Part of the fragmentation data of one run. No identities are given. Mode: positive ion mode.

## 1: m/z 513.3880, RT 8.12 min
109.0645,59.6 122.0977,56.6 127.0429,64.6 149.1325,60.6 159.1207,67.6 163.0679,71.7 177.1475,52.5 197.0689,69.7 201.1571,55.5 213.1093,46.5 228.1389,59.6 233.1117,54.5 253.1359,70.7 263.1902,52.5 291.2225,50.5 302.2538,58.6 321.2244,62.6 339.2143,65.6 341.3139,74.7 347.2371,46.5 390.2918,47.5 391.3395,52.5 393.4306,64.6 403.2822,52.5 453.3885,100.0 496.4235,46.5 511.3573,68.7 511.4124,70.7

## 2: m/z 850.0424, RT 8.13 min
95.0366,11.3 231.1251,11.4 253.1898,13.4 259.2068,11.4 269.0992,12.3 289.1793,10.4 291.1717,12.9 293.2199,11.1 295.1429,11.6 317.2049,10.6 347.2359,10.8 349.1367,12.1 359.9440,11.4 370.2463,12.4 388.2407,11.4 449.3196,11.8 451.2227,13.6 466.3534,16.4 505.3328,10.1 533.3887,13.1 543.3359,10.6 586.1411,10.6 649.4346,11.9 659.4783,11.8 676.0113,15.1 808.0130,100.0 808.9770,12.6 847.5824,14.3

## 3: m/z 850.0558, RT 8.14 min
94.0709,10.3 109.0636,10.4 171.1039,10.0 179.0947,7.1 194.1261,6.6 194.9398,6.4 278.1527,7.2 337.2004,9.0 339.9550,8.7 355.2270,6.5 359.9400,8.4 371.2197,6.8 379.2039,8.3 421.3780,7.1 444.3329,9.7 451.3388,8.9 485.3599,6.8 505.3385,14.8 505.3786,9.5 507.3770,9.8 544.9615,8.1 563.9870,8.8 656.0144,11.0 808.0049,100.0 808.9888,19.3 847.5682,15.2 848.5457,8.7 850.0632,25.9

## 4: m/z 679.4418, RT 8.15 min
83.0834,19.2 99.0872,20.0 117.0953,34.7 125.1020,19.7 151.0698,21.1 167.1132,20.8 171.1090,26.7 171.1245,18.3 175.1282,32.5 179.1084,21.1 187.1503,21.7 243.1789,19.4 261.1394,21.1 267.1537,39.2 313.2708,18.9 318.0426,23.1 327.1800,19.2 337.0952,18.6 365.1275,38.1 365.1588,21.7 366.1454,18.6 421.3359,30.8 436.3300,23.6 495.3770,31.4 676.4541,44.4 677.4260,44.7 677.4659,40.3 679.4463,100.0

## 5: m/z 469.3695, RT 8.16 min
95.0518,40.2 96.0961,22.3 109.1032,21.2 121.1024,20.7 123.1163,24.8 139.0742,18.2 151.1561,16.5 163.1494,20.9 171.1220,22.6 175.1129,26.7 177.1657,20.9 187.1508,28.4 188.1387,17.1 189.1675,37.7 191.1860,39.9 193.1149,20.4 193.1478,21.5 233.1609,30.3 234.1910,18.5 259.2125,18.7 405.3188,19.8 408.3443,19.3 409.3450,30.3 411.3226,25.6 411.3469,35.0 438.3987,17.6 451.3760,21.5 469.3754,100.0

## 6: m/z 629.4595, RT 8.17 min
87.0359,18.8 157.0880,14.2 175.0908,22.6 189.1109,21.6 213.1154,36.5 231.1169,34.4 237.1870,13.0 245.1412,23.1 246.1467,13.9 313.2751,14.6 315.1313,14.0 355.2124,57.5 356.1964,17.5 373.2188,100.0 374.2225,14.7 416.3596,13.7 441.3586,17.6 455.3401,20.7 455.3718,29.8 461.3542,14.2 469.3498,55.7 483.3603,20.9 611.4297,54.3 612.4272,22.1 613.4467,14.0 627.3909,15.2 627.4751,15.9 629.4541,15.4

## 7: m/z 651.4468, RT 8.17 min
126.0610,7.5 155.1116,8.4 160.0955,9.9 211.0790,7.1 225.1112,10.7 236.1364,7.7 237.1227,10.3 257.1907,8.0 259.1340,7.2 267.1520,8.7 267.2283,9.0 269.1565,9.8 327.1927,10.2 337.0999,14.0 371.2256,7.5 377.2634,11.9 378.4114,9.0 395.1672,8.4 398.2992,8.1 402.3005,9.1 461.3659,7.1 505.3668,8.1 506.2986,7.5 635.4827,9.8 648.4034,10.7 649.3868,11.5 649.4590,28.1 651.4395,100.0

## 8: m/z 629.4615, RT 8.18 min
175.1020,23.3 179.1344,19.9 193.1454,21.9 213.1120,26.1 217.1358,24.1 227.1155,24.7 231.1274,31.2 247.1308,20.2 256.2173,22.7 269.1913,20.7 313.2643,27.3 337.2245,20.2 347.2302,20.7 355.2278,100.0 373.2273,66.2 441.3579,25.6 441.3899,19.3 455.3576,27.0 456.3911,20.7 469.3435,31.2 469.4073,21.3 483.3681,25.9 611.4445,79.2 611.5071,32.7 612.4286,37.2 612.4774,20.2 627.4449,83.8 627.5150,31.8

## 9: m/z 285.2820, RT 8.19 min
111.0888,44.2 117.1019,54.2 122.1160,29.2 145.1310,40.0 163.1421,14.2 167.1407,43.3 239.1075,40.0 243.2375,100.0 247.2586,34.2 261.9007,60.0

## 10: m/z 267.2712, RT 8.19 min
81.0690,36.5 95.0825,60.0 97.0904,38.3 99.1159,100.0 109.0969,45.2 123.1107,48.7 123.1263,43.5 137.1201,42.6 165.1627,44.3 183.1048,40.9 202.8365,22.6 209.1168,27.8 231.1374,49.6 251.1699,47.0 267.2711,43.5

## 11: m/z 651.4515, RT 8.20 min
101.0691,8.1 153.0432,10.2 165.0813,8.0 170.1089,8.0 179.0739,8.2 213.1133,8.4 227.1301,12.6 253.1365,9.2 287.2037,8.4 291.1817,12.8 303.2417,9.0 308.1650,9.1 313.2809,8.2 335.1918,12.3 337.0954,10.0 338.2776,11.0 395.2123,11.3 397.1540,10.8 397.2170,17.0 479.3701,10.0 505.3504,9.4 512.4171,10.5 561.4098,7.7 589.4787,7.6 633.4915,14.8 649.4351,50.0 649.4982,25.4 651.4515,100.0

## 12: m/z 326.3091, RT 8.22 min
97.1036,10.6 99.0824,4.9 109.0992,7.0 121.0759,11.6 121.1017,5.7 137.1314,9.0 170.1993,6.4 173.1510,7.1 175.0748,7.4 186.1864,11.5 188.1190,5.6 193.0845,6.0 193.1601,13.0 221.2262,6.9 233.2227,4.8 243.2806,6.3 256.2572,6.7 267.1723,8.0 267.2665,65.0 268.2747,7.0 273.2340,4.8 285.2803,100.0 286.2866,23.4 289.1551,9.9 289.3020,5.6 303.2871,4.8 324.1523,5.6 324.2516,9.8

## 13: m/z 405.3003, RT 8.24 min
135.0822,31.7 149.0385,44.3 179.0751,24.6 180.1011,40.4 197.1092,23.0 205.1801,25.7 224.1700,48.1 226.1542,21.3 227.0524,25.7 301.2213,17.5 337.3051,12.6 365.1642,18.6 376.3350,37.2 389.1609,21.3 403.3154,31.7 405.2993,100.0

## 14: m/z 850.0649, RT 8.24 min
137.0531,10.8 177.1363,9.0 193.0434,9.1 245.9427,12.8 249.2581,9.4 359.9409,10.1 373.2204,8.3 381.1964,8.3 403.2634,9.8 427.3549,8.9 429.2030,8.4 451.3374,10.0 451.9703,10.5 471.9660,11.2 503.3890,12.8 504.2798,8.7 524.4498,11.0 595.3811,9.1 635.9620,8.6 675.9845,27.4 790.9542,9.7 807.9976,100.0 809.0296,19.9 847.4758,13.1 847.5262,16.7 847.5568,13.9 847.6164,10.8 848.5355,9.0

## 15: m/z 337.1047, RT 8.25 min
109.0998,27.2 235.1682,47.8 298.3182,100.0 303.3123,42.4 319.1830,51.1 320.2009,48.9 335.1541,39.1 335.2200,35.9

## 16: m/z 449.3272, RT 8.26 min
107.0835,4.5 124.0564,6.7 138.0444,9.5 152.1193,2.3 187.0603,10.2 227.1274,8.1 273.1698,3.5 291.2462,4.0 361.0444,4.5 390.3377,3.3 402.3593,5.8 407.3227,4.3 431.2979,2.1 447.3323,12.9 447.3823,7.7 449.3271,100.0

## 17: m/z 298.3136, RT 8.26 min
95.0842,10.8 170.1812,1.4 183.1231,3.4 252.1302,8.3 256.2800,4.6 261.2661,4.9 263.1641,5.4 298.3166,100.0

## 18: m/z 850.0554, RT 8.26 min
116.0798,9.0 143.0770,11.6 163.1145,10.4 167.0859,9.0 184.0729,16.2 297.9445,9.9 310.1279,11.1 340.9460,9.0 359.9503,13.7 363.2320,12.2 420.2883,9.6 428.3886,9.8 435.2986,10.2 474.3177,10.2 543.9653,12.9 584.9810,9.0 635.9812,10.1 647.4215,10.7 675.9847,12.8 761.6034,10.2 808.0208,100.0 809.0354,30.8 811.5819,12.3 816.6086,14.0 846.5758,10.1 847.5759,18.3 847.6332,19.5 850.0588,62.0

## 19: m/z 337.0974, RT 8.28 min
99.0839,87.6 121.0612,28.4 169.0636,77.8 181.1649,92.6 221.1084,59.3 287.0560,67.9 289.2177,48.1 298.3157,86.4 335.1664,100.0 335.2119,93.8

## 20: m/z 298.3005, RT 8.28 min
117.0913,45.8 155.1042,96.4 194.2083,45.8 256.2529,26.5 257.2362,30.1 258.2383,50.6 261.1833,51.8 279.2319,100.0

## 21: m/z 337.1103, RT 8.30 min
88.0519,93.9 95.0838,74.4 167.0967,83.0 185.1315,50.0 298.3429,100.0 302.1640,26.8 317.2400,65.9 335.1725,42.7 335.2816,61.0

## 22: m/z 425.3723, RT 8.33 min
95.0793,37.7 109.1073,36.3 115.0696,30.8 115.0870,32.9 124.0419,45.2 137.1305,52.7 150.1588,39.0 153.1368,46.6 155.1891,36.3 167.1268,30.8 173.1316,36.3 177.0852,36.3 192.0002,57.5 201.1665,82.9 205.1879,63.7 223.0957,31.5 231.2082,37.0 233.2774,31.5 270.2354,53.4 285.2395,34.9 295.3016,50.0 300.2641,34.3 311.2608,39.0 324.2843,37.7 343.1274,31.5 381.3491,30.8 409.3275,59.6 425.3676,100.0

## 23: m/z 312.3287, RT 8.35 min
102.0903,9.3 107.0844,5.7 109.0993,6.4 237.0986,4.3 275.2172,5.2 288.2809,7.0 293.1942,6.2 293.2825,5.4 310.2988,4.5 310.3564,11.8 312.3300,100.0

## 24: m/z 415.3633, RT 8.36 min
136.1216,97.3 139.1148,63.0 140.1584,64.4 143.0600,69.9 160.1241,58.9 175.1072,42.5 179.1062,61.7 185.1406,94.5 212.1538,65.8 213.1848,17.8 235.1206,69.9 246.1950,39.7 257.1896,100.0 275.2257,97.3 299.2674,56.2 356.2144,69.9 378.3885,71.3 379.3150,54.8 395.3723,50.7 397.3230,64.4 397.3462,54.8 413.2510,94.5

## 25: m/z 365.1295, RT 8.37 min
115.0706,11.7 133.0964,8.3 135.0865,15.0 159.1106,8.6 183.1014,15.9 203.1213,10.2 321.2239,4.8 349.3015,7.1 363.1674,9.6 363.2643,11.3 365.1339,100.0

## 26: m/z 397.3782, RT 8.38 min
111.1240,72.4 121.1068,51.3 142.1199,82.9 147.1037,88.2 157.0865,63.1 159.1221,71.0 161.1459,90.8 175.1535,63.1 203.1872,86.8 204.1913,69.7 215.1842,40.8 217.1324,65.8 229.2081,65.8 243.2227,100.0 259.2474,53.9 267.1275,17.1 338.3494,57.9 361.2462,42.1 379.3346,40.8 395.1634,76.3 395.2657,96.0 395.3609,40.8

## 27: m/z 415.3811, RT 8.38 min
107.0806,100.0 109.1015,40.8 121.0969,50.7 158.1026,70.4 159.1131,28.2 193.1221,67.6 231.2112,83.1 279.1750,80.3 297.2588,47.9 311.2733,25.4 329.1024,77.5 347.2236,50.7 381.3545,46.5 396.3748,53.5 397.3446,54.9 399.2069,64.8 413.2630,73.2 413.3738,91.5

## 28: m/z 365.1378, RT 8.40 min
119.0861,8.1 121.0547,10.8 189.1785,15.5 191.1780,8.7 209.1131,14.5 215.0101,7.7 224.1468,9.1 232.1838,10.1 278.1085,10.8 295.2416,7.9 329.2506,3.9 345.2446,6.4 363.1058,8.4 365.1346,100.0

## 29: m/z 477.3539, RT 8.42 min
95.0818,5.5 134.1051,2.6 140.1174,3.6 143.1030,3.3 144.0637,4.5 164.1112,2.5 193.1201,2.5 223.1669,1.5 239.0855,2.2 239.2366,1.4 240.0938,5.0 307.1136,1.9 321.1375,2.1 349.1937,3.2 360.1960,2.4 387.2853,1.5 397.2715,1.5 419.2333,1.3 474.3187,2.9 475.3609,2.5 475.4366,1.1 477.3537,100.0

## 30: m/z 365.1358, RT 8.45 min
123.0405,8.2 145.1006,5.7 237.1440,10.3 307.1624,5.4 323.1851,7.2 326.3412,5.5 337.1583,5.4 363.2101,9.9 363.3157,5.1 365.1310,100.0

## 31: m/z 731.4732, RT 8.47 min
87.0450,5.7 99.0432,6.6 117.0917,6.8 118.1243,8.5 175.1340,7.6 201.0564,8.4 203.1186,6.0 215.1713,10.3 249.1135,12.3 261.1030,6.0 278.1740,5.7 279.1512,5.2 289.1571,6.9 294.2207,6.3 328.1752,5.4 345.1889,7.3 351.3039,5.6 431.2503,5.5 434.3302,6.2 443.2790,5.2 453.2472,5.4 473.2354,5.5 475.2304,7.1 708.5061,5.8 728.5320,6.8 729.4946,16.3 729.5316,9.3 731.4720,100.0

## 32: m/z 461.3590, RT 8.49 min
97.0613,8.6 109.0643,8.8 135.1190,6.6 175.1031,7.1 189.1206,4.1 195.0693,6.6 197.0650,3.4 198.1352,5.3 205.1165,42.7 206.1234,10.9 217.1939,7.1 221.1168,8.3 235.1240,6.0 331.2653,10.9 350.2015,6.8 423.0168,3.9 425.3807,3.3 441.3637,3.1 443.3841,6.8 444.3759,2.3 445.1944,2.5 445.3751,5.6 459.3456,12.9 459.4171,4.8 461.3575,100.0

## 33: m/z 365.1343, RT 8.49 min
97.0603,16.4 163.1465,21.4 227.1375,23.2 247.1294,13.4 305.1263,8.1 317.1767,11.1 330.2073,7.6 347.1013,13.9 363.2144,14.6 365.1365,100.0

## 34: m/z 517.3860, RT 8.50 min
97.1057,12.2 134.1024,11.8 135.1223,16.2 162.0658,10.2 184.1122,10.4 219.0956,8.9 233.1088,13.8 234.1194,10.2 235.1246,33.8 237.1519,11.3 261.1434,64.5 262.1476,11.3 264.1171,6.7 267.1964,10.9 283.0296,12.7 299.0630,9.1 349.1062,9.3 397.3463,9.3 459.3441,7.8 483.3644,9.6 498.4301,9.8 499.3677,9.8 515.3134,7.3 515.3682,75.8 515.4156,8.2 517.3832,100.0

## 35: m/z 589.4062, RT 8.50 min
99.0820,5.8 169.0952,5.4 171.1158,4.8 173.1365,7.9 195.1002,4.8 207.0973,3.9 210.9975,5.2 241.1616,4.1 249.1722,4.1 261.1481,4.0 262.2523,6.4 275.1576,4.0 277.2251,3.9 307.1917,6.2 310.3088,4.1 321.3156,4.0 333.1669,7.3 333.1962,4.8 383.2374,3.8 387.2295,4.4 401.2616,3.9 429.3811,4.2 443.3083,3.9 574.4504,7.0 587.3774,8.5 587.4039,7.3 587.4858,4.1 589.4075,100.0

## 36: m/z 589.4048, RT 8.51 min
95.0828,4.3 118.0805,6.5 125.1277,6.4 163.0670,5.1 175.1037,5.5 183.0983,6.2 185.1505,4.2 195.0639,4.6 241.1613,5.8 259.1562,5.7 262.2332,4.5 266.1768,5.1 271.1016,4.7 295.3050,4.3 307.1991,6.9 331.1985,5.4 333.1635,6.3 333.1957,4.6 334.1652,10.7 343.1633,4.4 347.2157,4.7 350.2519,4.5 377.2908,4.3 409.3620,4.3 533.3952,5.6 569.4370,5.2 587.3922,6.5 589.4030,100.0

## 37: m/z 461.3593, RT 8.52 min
109.0978,20.7 125.0970,11.7 135.1198,23.5 139.1455,15.9 147.1143,17.6 149.1380,20.9 161.0945,14.0 163.1094,10.3 163.1422,22.6 171.1430,26.5 205.1213,36.6 207.1351,10.3 239.1888,12.9 263.2682,10.3 275.1728,20.7 293.2499,14.5 361.3155,20.7 389.2096,17.3 413.3330,18.7 423.3020,12.9 423.3285,10.9 441.3332,14.0 443.3809,32.4 447.4273,10.6 459.2645,15.1 459.3058,14.2 459.3490,69.8 461.3587,100.0

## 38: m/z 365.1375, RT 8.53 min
114.0662,15.7 141.0826,21.2 181.0795,27.7 193.0950,11.7 246.1232,15.1 263.1416,18.5 279.1863,7.7 347.1436,15.1 363.1699,10.8 363.2233,14.8 363.3524,17.5 365.1397,100.0

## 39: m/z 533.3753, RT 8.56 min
101.0571,53.9 111.1147,54.7 125.0860,34.4 143.0973,42.2 147.1164,60.9 165.0858,48.4 177.1262,50.8 181.0867,46.9 183.1398,50.0 185.1265,45.3 199.1495,35.9 210.1203,44.5 221.1204,42.2 223.1876,41.4 236.1467,35.1 247.0975,43.0 249.0849,47.6 249.1138,100.0 251.1732,54.7 262.2612,93.7 274.1951,39.8 275.1156,39.0 281.2990,38.3 348.2962,47.6 391.2704,35.1 415.1912,37.5 517.4248,46.9 531.3846,88.3

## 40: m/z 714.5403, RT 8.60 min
186.1182,13.2 211.1629,6.8 227.1404,6.8 233.2196,6.7 246.2351,8.4 250.2496,11.8 252.2690,7.8 253.2022,5.9 262.2552,100.0 263.2562,22.5 272.2616,15.6 280.2585,13.7 401.2091,6.2 416.2416,7.4 504.4522,6.0 511.4156,6.6 516.4793,21.1 516.5326,6.2 518.4893,6.7 534.4429,7.0 534.4986,48.1 535.4814,13.2 617.4935,7.0 696.4867,7.8 696.5474,47.2 697.5056,6.2 697.5648,22.4 712.6850,8.5

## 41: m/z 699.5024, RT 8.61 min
111.0803,16.0 125.0985,18.1 151.0772,16.8 163.1074,13.4 171.1021,46.6 182.1331,14.7 187.1150,13.8 189.1171,24.7 190.1161,14.0 192.1137,24.3 212.1319,13.6 215.1496,13.8 217.1187,14.3 227.1296,61.3 228.1393,24.9 279.1930,13.8 286.1559,14.9 305.1574,16.4 376.2339,18.7 397.2258,100.0 415.2395,92.5 416.2676,34.5 511.4099,62.5 679.4729,20.2 681.5098,40.0 682.5037,30.6 683.5004,14.0 697.4960,27.2

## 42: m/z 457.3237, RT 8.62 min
115.0713,40.4 121.1039,45.9 153.0961,60.3 157.0949,32.9 167.1463,26.7 175.1447,45.2 179.1087,37.0 181.1239,30.8 187.1431,23.3 196.1274,41.1 201.0860,100.0 241.1030,36.3 285.2249,40.4 347.3503,54.1 381.2645,22.6 415.3704,64.4 416.3507,45.9 419.3881,27.4 437.3030,16.4 438.3644,30.8 441.3156,30.1 441.3729,34.3 455.2957,17.8 455.3933,35.6

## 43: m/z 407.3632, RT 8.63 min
93.0671,14.6 131.0742,13.9 147.1104,24.3 149.1343,30.4 159.1134,30.0 161.0765,14.6 161.1306,24.5 163.1421,13.2 171.1058,17.5 172.1071,13.0 173.0977,14.1 175.1644,15.6 177.1610,21.0 187.1392,16.5 189.1579,20.3 199.1328,13.2 201.1572,24.1 211.1471,17.5 213.1635,12.7 218.1852,21.9 220.7776,15.6 230.1930,13.4 245.2528,14.6 286.2559,13.0 299.2629,16.3 325.2628,15.3 405.2151,15.1 407.3595,100.0

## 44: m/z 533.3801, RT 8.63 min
99.1168,3.3 197.1301,5.3 213.1326,3.4 223.0813,3.3 232.1250,3.3 233.1517,7.0 252.0394,2.8 276.1186,3.9 277.1898,2.3 297.1347,3.9 309.1663,2.6 317.2071,2.6 374.2401,3.3 376.2604,2.3 377.2509,3.9 439.2981,2.2 466.3398,3.9 475.2753,2.3 475.3450,2.2 488.3747,2.2 496.4063,3.0 517.1566,3.7 519.4583,3.0 530.3338,2.2 530.4201,4.0 531.3431,10.4 531.3912,9.3 533.3781,100.0

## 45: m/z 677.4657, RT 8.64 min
87.0442,68.8 117.0867,72.8 131.0726,31.7 175.1312,67.4 200.0969,29.5 201.1496,28.6 203.1297,56.7 204.1171,31.7 223.1226,29.0 233.1690,39.3 261.1743,37.0 277.1849,32.1 280.2598,33.5 281.2645,37.0 291.1609,29.5 291.2192,35.7 298.2882,29.0 365.1329,29.0 393.2214,34.4 407.3004,29.5 419.2412,33.9 423.2122,29.5 432.3615,39.7 505.3239,30.8 523.3526,40.6 575.4338,33.0 674.4698,69.6 675.4743,100.0

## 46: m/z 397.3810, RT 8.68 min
91.0522,43.0 107.0037,30.9 107.0633,26.7 107.0892,27.9 133.1036,32.7 145.1004,49.7 147.1125,27.3 149.1362,32.7 158.1080,39.4 160.1176,38.2 170.1518,43.0 174.1303,37.6 175.1436,100.0 179.1852,25.5 191.0699,26.1 215.1904,33.9 217.1847,55.2 237.2110,25.5 241.1795,29.7 243.1979,29.7 249.1460,30.3 279.2153,39.4 338.3193,26.7 338.3612,39.4 379.3210,32.1 395.1983,26.1 395.3547,52.7 395.3789,44.2

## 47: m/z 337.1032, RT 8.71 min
87.0412,81.8 97.1001,97.8 128.1125,80.7 185.1132,56.8 198.1767,65.9 207.2064,39.8 209.0579,50.0 233.2266,47.8 235.1510,47.8 237.2138,77.3 243.1744,37.5 254.2318,92.1 254.2681,78.5 303.3083,61.4 304.3025,71.6 321.2971,100.0 335.0832,51.1 335.1852,13.6

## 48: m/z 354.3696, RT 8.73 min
115.0799,58.1 123.0329,22.6 127.1065,32.3 164.1586,30.6 185.1563,37.9 235.1687,34.7 244.0767,37.9 283.2194,30.6 284.2590,27.4 284.2880,54.8 284.3331,32.3 295.3014,100.0 301.1617,54.8 306.2466,26.6 313.2870,30.6 313.3205,61.3 331.3439,40.3 337.3347,29.8 352.1819,37.1 352.3299,13.7

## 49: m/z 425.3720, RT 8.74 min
95.0414,42.9 95.0896,100.0 109.0988,91.8 122.0585,46.3 123.0983,44.9 123.1170,57.1 133.0984,58.5 163.1392,45.6 173.1243,57.9 175.1415,94.6 177.1859,54.4 179.1608,63.9 182.1397,50.3 192.1754,61.9 201.1524,53.0 203.1700,86.4 217.1954,50.3 229.2183,42.9 257.2136,46.3 275.2343,57.9 284.2516,43.5 286.2658,66.0 303.1969,56.5 365.2879,44.9 407.4345,72.1 408.4366,48.3 410.3304,53.0 423.3271,59.2

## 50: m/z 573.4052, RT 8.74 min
111.1116,4.5 115.1112,5.3 165.0655,4.9 189.1773,4.4 233.1588,9.1 252.1682,4.5 254.7677,4.7 255.2094,4.2 273.1416,5.2 279.1776,4.5 286.2101,4.3 301.1035,5.5 312.2127,4.7 315.1539,13.1 315.2212,4.4 317.1621,100.0 317.2151,24.7 318.1525,11.5 318.1926,14.3 318.2238,8.4 319.1756,13.3 319.2311,4.7 379.2350,5.8 395.3477,4.4 396.3546,5.8 463.3328,5.0 570.5024,4.5 571.4050,8.5

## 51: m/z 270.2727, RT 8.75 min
179.1018,50.0 223.1907,70.0 235.1492,100.0 253.1120,60.0 268.0582,70.0 268.2557,38.6

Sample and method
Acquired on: maXis
Study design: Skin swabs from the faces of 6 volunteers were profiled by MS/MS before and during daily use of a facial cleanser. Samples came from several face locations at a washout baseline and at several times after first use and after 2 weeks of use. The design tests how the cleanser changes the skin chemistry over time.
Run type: blank
Data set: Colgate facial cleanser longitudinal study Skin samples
